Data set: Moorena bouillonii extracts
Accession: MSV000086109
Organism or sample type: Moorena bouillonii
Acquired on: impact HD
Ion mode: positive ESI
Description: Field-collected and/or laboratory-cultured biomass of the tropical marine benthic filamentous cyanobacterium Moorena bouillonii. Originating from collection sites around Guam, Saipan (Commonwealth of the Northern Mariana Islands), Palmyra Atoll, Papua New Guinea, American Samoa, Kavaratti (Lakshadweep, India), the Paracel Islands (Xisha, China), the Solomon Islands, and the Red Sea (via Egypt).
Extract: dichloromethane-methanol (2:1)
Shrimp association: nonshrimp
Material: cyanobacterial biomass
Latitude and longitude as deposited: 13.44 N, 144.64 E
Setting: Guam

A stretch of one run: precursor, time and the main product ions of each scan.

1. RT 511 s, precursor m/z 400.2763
400.2764 / 1000, 183.0430 / 67
197.0623 / 67, 209.0582 / 60
137.0354 / 48, 119.0607 / 44

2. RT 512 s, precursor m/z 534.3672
498.3890 / 1000, 412.3129 / 409
499.3944 / 374, 413.3192 / 149
162.0699 / 76, 500.3887 / 60
531.3766 / 54, 121.0750 / 40
534.3705 / 39, 123.0169 / 34
195.0791 / 33, 107.0576 / 32
159.0934 / 31, 532.3950 / 29
119.0584 / 28, 251.0768 / 27
291.1441 / 27, 145.0759 / 26

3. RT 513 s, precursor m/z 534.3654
498.3881 / 1000, 412.3125 / 466
499.3912 / 315, 413.3156 / 148
531.3563 / 69, 500.3677 / 67
123.0163 / 50, 121.0734 / 49
207.0841 / 40, 532.3873 / 38
145.0764 / 34, 187.1327 / 34
531.4337 / 33, 532.4830 / 29
95.0534 / 28, 534.3682 / 28
249.1348 / 28, 235.1333 / 27

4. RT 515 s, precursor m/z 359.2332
359.2320 / 1000, 123.0132 / 70
357.2502 / 58

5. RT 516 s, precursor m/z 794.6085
794.6089 / 1000, 537.2256 / 81
515.2369 / 77, 516.2465 / 45
538.2296 / 27, 156.0827 / 18
455.3424 / 17, 498.2975 / 16
517.2468 / 16

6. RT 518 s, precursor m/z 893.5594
539.2398 / 1000, 540.2444 / 384
893.5579 / 326, 615.2560 / 248
616.2589 / 79, 541.2444 / 71
614.2515 / 27, 583.2332 / 20

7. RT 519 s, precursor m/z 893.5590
539.2396 / 1000, 893.5598 / 427
540.2436 / 420, 615.2596 / 268
616.2619 / 134, 541.2427 / 88
617.2658 / 39, 614.2459 / 31
583.2297 / 29, 570.2610 / 21
538.2308 / 20

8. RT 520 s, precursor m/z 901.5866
591.2601 / 1000, 623.2858 / 591
661.3031 / 432, 592.2619 / 378
901.5889 / 377, 575.2667 / 295
624.2870 / 202, 563.2671 / 177
622.2792 / 172, 662.3028 / 156
606.2830 / 137, 869.5589 / 134
593.2668 / 119, 559.2383 / 107
515.2432 / 98, 576.2650 / 90
531.2353 / 88, 870.5690 / 86

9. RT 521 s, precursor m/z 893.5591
539.2401 / 1000, 893.5591 / 538
540.2430 / 332, 615.2587 / 322
616.2651 / 123, 541.2435 / 83
614.2502 / 47, 617.2618 / 35
583.2354 / 31

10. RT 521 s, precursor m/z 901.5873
591.2606 / 1000, 623.2860 / 660
901.5860 / 460, 592.2629 / 418
624.2872 / 238, 563.2648 / 210
606.2849 / 192, 869.5577 / 169
661.3014 / 168, 622.2758 / 167
575.2662 / 166, 531.2412 / 153
593.2708 / 120, 520.2456 / 90
870.5717 / 88, 559.2343 / 80
564.2673 / 79, 662.3110 / 73

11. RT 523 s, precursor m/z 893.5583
539.2403 / 1000, 893.5583 / 562
540.2443 / 375, 615.2576 / 315
616.2627 / 110, 541.2407 / 50
583.2310 / 43, 614.2432 / 38
617.2642 / 29, 890.5685 / 23
611.2549 / 20

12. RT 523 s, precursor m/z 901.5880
591.2604 / 1000, 623.2855 / 558
901.5906 / 408, 592.2637 / 334
622.2786 / 196, 624.2911 / 196
563.2629 / 161, 593.2629 / 136
869.5642 / 131, 531.2360 / 102
559.2325 / 96, 606.2859 / 96
575.2620 / 87, 661.3000 / 78
870.5653 / 72, 564.2668 / 70
625.2928 / 57, 520.2474 / 53
